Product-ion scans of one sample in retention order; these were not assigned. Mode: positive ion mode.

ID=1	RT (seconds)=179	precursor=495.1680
  147.055;18%
  173.072;8%
  182.091;10%
  183.091;65%
  185.070;10%
  185.107;8%
  197.107;10%
  199.124;17%
  225.102;16%
  243.113;69%
  244.118;11%
  271.109;100%
  272.111;8%
  417.155;23%

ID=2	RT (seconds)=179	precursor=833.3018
  147.057;11%
  173.072;7%
  182.095;6%
  183.092;19%
  199.126;8%
  213.105;7%
  225.101;10%
  243.113;82%
  244.115;11%
  271.108;100%
  272.113;25%
  286.103;6%
  332.099;7%
  417.155;42%

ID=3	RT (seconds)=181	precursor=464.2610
  123.079;11%
  168.065;26%
  177.053;10%
  180.063;14%
  182.081;100%
  183.089;18%
  196.092;14%
  197.068;12%
  198.076;16%
  212.091;60%
  346.195;12%
  428.242;11%
  446.250;18%
  464.266;37%

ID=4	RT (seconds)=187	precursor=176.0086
  75.054;5%
  78.997;6%
  86.004;21%
  86.993;5%
  90.965;5%
  95.010;100%
  95.984;6%
  96.004;14%
  102.957;9%
  104.014;55%
  110.013;6%
  116.006;22%
  117.003;7%
  146.007;14%

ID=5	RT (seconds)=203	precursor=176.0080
  77.001;10%
  77.987;13%
  86.004;34%
  95.009;100%
  96.004;20%
  96.999;17%
  102.955;11%
  104.015;37%
  106.999;11%
  116.008;37%
  118.947;7%
  118.997;8%
  134.949;9%
  156.984;7%

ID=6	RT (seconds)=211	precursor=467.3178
  85.066;18%
  168.067;14%
  182.083;100%
  183.087;12%
  206.082;27%
  222.112;18%
  236.129;27%
  237.135;11%
  266.137;27%
  330.208;57%
  396.252;13%
  414.264;48%
  432.279;16%
  467.323;15%

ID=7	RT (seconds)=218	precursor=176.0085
  76.971;9%
  79.022;14%
  86.005;30%
  86.993;41%
  94.989;20%
  95.009;100%
  95.970;10%
  95.987;8%
  96.984;9%
  104.015;48%
  107.003;9%
  116.006;15%
  125.012;17%
  146.007;22%

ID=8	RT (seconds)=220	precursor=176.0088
  86.004;10%
  86.994;3%
  87.996;3%
  95.010;100%
  103.981;4%
  104.014;25%
  108.996;3%
  109.990;4%
  116.006;19%
  117.002;3%
  118.950;2%
  138.972;2%
  146.007;2%
  156.983;5%

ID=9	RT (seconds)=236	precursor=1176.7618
  91.055;1%
  128.118;2%
  209.111;3%
  227.127;9%
  287.126;2%
  395.238;16%
  396.247;2%
  413.250;12%
  414.262;2%
  599.265;2%
  599.381;100%
  599.744;1%
  600.386;26%
  601.390;6%

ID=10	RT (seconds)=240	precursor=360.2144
  85.064;16%
  126.087;9%
  140.069;43%
  152.071;6%
  154.043;6%
  168.065;50%
  173.851;6%
  182.056;8%
  182.080;100%
  183.084;28%
  190.081;8%
  208.097;8%
  332.225;9%
  360.217;78%

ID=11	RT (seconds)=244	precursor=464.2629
  167.059;9%
  168.065;30%
  182.080;73%
  192.067;17%
  194.083;11%
  207.087;21%
  221.101;20%
  222.112;43%
  223.118;17%
  236.129;18%
  237.135;10%
  238.148;14%
  266.138;100%
  360.216;15%

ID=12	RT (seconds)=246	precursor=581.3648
  180.118;3%
  191.102;6%
  227.131;8%
  251.116;2%
  269.129;3%
  301.086;2%
  339.209;2%
  353.223;2%
  377.250;4%
  413.245;10%
  414.214;3%
  414.251;4%
  478.121;3%
  581.370;100%

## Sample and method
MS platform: Maxis II HD Bruker q-TOF
Material: methyl 2-(2-hydroxypropanoylamino)-3-methylbutanoate
Run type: standard
Dataset: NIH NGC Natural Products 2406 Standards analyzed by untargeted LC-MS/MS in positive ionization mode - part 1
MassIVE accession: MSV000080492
